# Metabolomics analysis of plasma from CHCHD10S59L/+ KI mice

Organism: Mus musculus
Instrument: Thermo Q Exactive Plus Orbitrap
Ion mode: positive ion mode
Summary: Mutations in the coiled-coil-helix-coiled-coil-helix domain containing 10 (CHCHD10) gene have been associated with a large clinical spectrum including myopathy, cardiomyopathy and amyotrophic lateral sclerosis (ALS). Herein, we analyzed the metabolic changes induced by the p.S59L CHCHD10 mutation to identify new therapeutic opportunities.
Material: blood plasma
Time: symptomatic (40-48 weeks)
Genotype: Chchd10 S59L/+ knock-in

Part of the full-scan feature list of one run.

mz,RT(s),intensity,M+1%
90.056,578,5.2e6,4
170.033,578,2.2e6,-
675.412,579,5.4e6,38
548.373,579,4.8e6,30
114.067,579,2.9e6,5
544.341,579,7.4e7,32
655.442,579,2.0e7,34
524.372,580,3.7e8,29
562.328,581,6.7e6,30
104.071,581,4.0e6,-
546.357,582,2.0e7,30
494.326,582,3.6e6,27
535.357,582,2.2e6,65
104.071,583,7.9e6,6
151.036,584,7.7e6,5
522.357,584,2.5e8,30
533.341,584,2.8e6,78
104.108,585,9.0e6,6
542.324,585,5.5e6,32
560.313,586,6.9e6,30
116.071,586,3.0e6,-
510.357,586,1.5e7,29
204.124,586,3.4e6,10
147.077,589,5.2e7,5
130.050,589,3.1e7,6
84.045,589,4.8e6,6
558.297,589,1.2e7,29
531.326,590,3.3e6,71
520.341,590,3.6e8,29
104.108,590,4.3e6,-
519.326,591,4.0e6,46
508.342,591,2.9e6,30
523.348,591,2.5e6,9
507.827,593,3.2e6,40
496.341,593,9.5e8,27
104.108,593,6.3e6,-
184.074,593,4.5e6,-
130.050,594,2.4e6,-
507.325,594,4.2e6,-
754.994,594,3.1e6,80
146.082,594,6.7e6,-
534.297,595,1.1e7,27
518.324,595,8.7e6,-
132.077,598,2.4e6,-
494.326,598,2.8e7,27
262.166,599,4.6e6,13
482.326,600,6.5e6,25
508.378,601,3.4e6,29
58.066,605,2.3e6,-
164.117,605,5.0e6,-
163.110,606,3.0e6,-
162.113,606,7.9e8,8
102.092,606,2.9e6,-
468.310,607,6.3e6,23
58.066,607,4.2e6,-
118.120,608,2.2e6,-
279.192,608,9.0e6,14
58.066,608,4.5e6,-
122.097,609,2.2e6,-
482.362,610,5.7e6,25
140.068,610,2.5e6,-
118.087,610,1.1e9,-
158.118,610,8.1e7,-
257.148,610,5.5e6,-
348.071,610,4.8e6,-
156.042,610,4.1e6,-
275.197,610,5.4e6,16
58.066,610,5.3e6,5
146.082,610,4.6e6,-
119.090,611,6.5e7,2
235.166,611,4.0e7,11
138.055,611,2.9e7,8
159.121,611,7.0e6,4
120.091,611,5.2e6,7
118.052,611,2.7e6,-
550.315,612,4.6e6,27
536.336,617,8.3e6,27
512.336,617,2.3e6,27
248.150,617,1.0e7,13
534.320,619,2.1e7,27
144.102,621,3.5e8,8
287.197,621,2.5e6,15
129.066,622,2.4e6,7
547.387,623,2.2e6,34
198.088,624,6.1e6,9
550.315,626,4.3e7,29
175.108,630,8.0e6,8
161.092,631,6.6e6,6
261.145,634,3.4e6,12
550.315,635,8.1e6,28
173.092,641,3.6e7,8
145.098,641,9.0e6,7
138.055,643,1.1e7,7
159.077,646,1.8e7,-
198.085,646,5.1e6,-
214.059,646,3.5e6,7
176.103,646,1.9e7,6
552.331,646,1.3e7,28
162.113,658,3.7e6,6
104.108,658,2.5e6,5
239.064,660,6.7e6,10
255.038,660,6.6e6,9
171.077,661,3.7e6,-
276.102,661,1.4e7,11
217.082,661,1.4e8,9
189.087,661,3.4e7,7
166.054,661,1.4e7,5
562.086,661,3.8e6,27
102.056,661,3.2e6,5
143.082,661,3.0e6,10
293.099,665,5.6e6,12
344.015,665,2.7e6,-
346.010,665,4.2e7,15
302.020,665,5.7e6,10
148.043,674,4.6e6,6
309.193,681,2.8e6,19
144.102,685,2.5e6,8
294.102,687,6.8e6,-
160.061,687,2.6e6,6
293.099,687,5.9e7,-
346.010,698,3.3e7,17
302.020,699,4.6e6,-
442.221,700,2.8e6,20
412.211,710,2.2e6,17
104.108,713,2.4e6,-
424.211,716,2.6e6,21
412.211,721,1.5e7,19
476.797,722,1.4e7,58
475.789,729,3.3e6,-
462.782,736,2.6e7,56
398.195,747,3.1e6,18
455.774,748,2.3e6,60
448.766,757,3.3e6,56
427.742,757,2.9e6,50
167.013,757,2.2e6,6
427.742,770,3.6e6,50
434.750,773,4.0e6,-
157.170,784,2.5e6,9
112.087,789,4.6e6,5
156.077,806,2.4e7,7
110.072,806,9.6e6,6
349.019,818,9.2e6,10
288.156,818,3.0e6,13
109.077,851,9.3e6,7
126.103,851,1.5e7,7
185.056,851,3.1e6,7
291.013,856,3.2e6,-
133.098,856,4.5e6,5
116.071,857,7.2e6,5
288.156,859,3.9e6,14
147.113,877,2.5e7,0
84.082,877,3.2e6,6
170.093,902,5.0e6,8
177.087,920,1.5e7,-
187.072,923,8.5e6,7
170.093,945,6.9e6,8
147.113,947,3.6e6,7
104.108,985,9.4e6,5
258.111,985,2.6e8,9
515.214,985,1.1e7,19
280.093,985,2.3e6,-
336.088,986,2.4e6,-
198.124,989,5.0e6,10
343.667,1002,5.4e6,37
184.074,1025,6.5e6,6
104.108,1042,2.8e6,4
303.885,1042,2.8e6,-
303.885,1046,8.0e6,6
104.108,1046,4.8e6,5
162.113,1046,2.4e6,7
139.988,1046,2.3e6,-
494.813,1046,2.2e6,14
303.885,1052,5.1e6,6
184.986,1052,2.7e6,5
139.988,1052,2.2e6,5
315.081,1062,2.5e6,10
104.108,1068,4.2e6,6
303.885,1068,2.7e6,-
189.160,1074,5.8e6,9
242.114,1075,2.5e6,14
177.087,1077,4.2e6,-
315.081,1077,3.1e6,11
346.010,1081,2.2e6,-
294.102,1084,2.6e6,-
293.099,1086,2.2e7,-
235.093,1086,5.5e6,-
331.055,1086,4.0e6,10
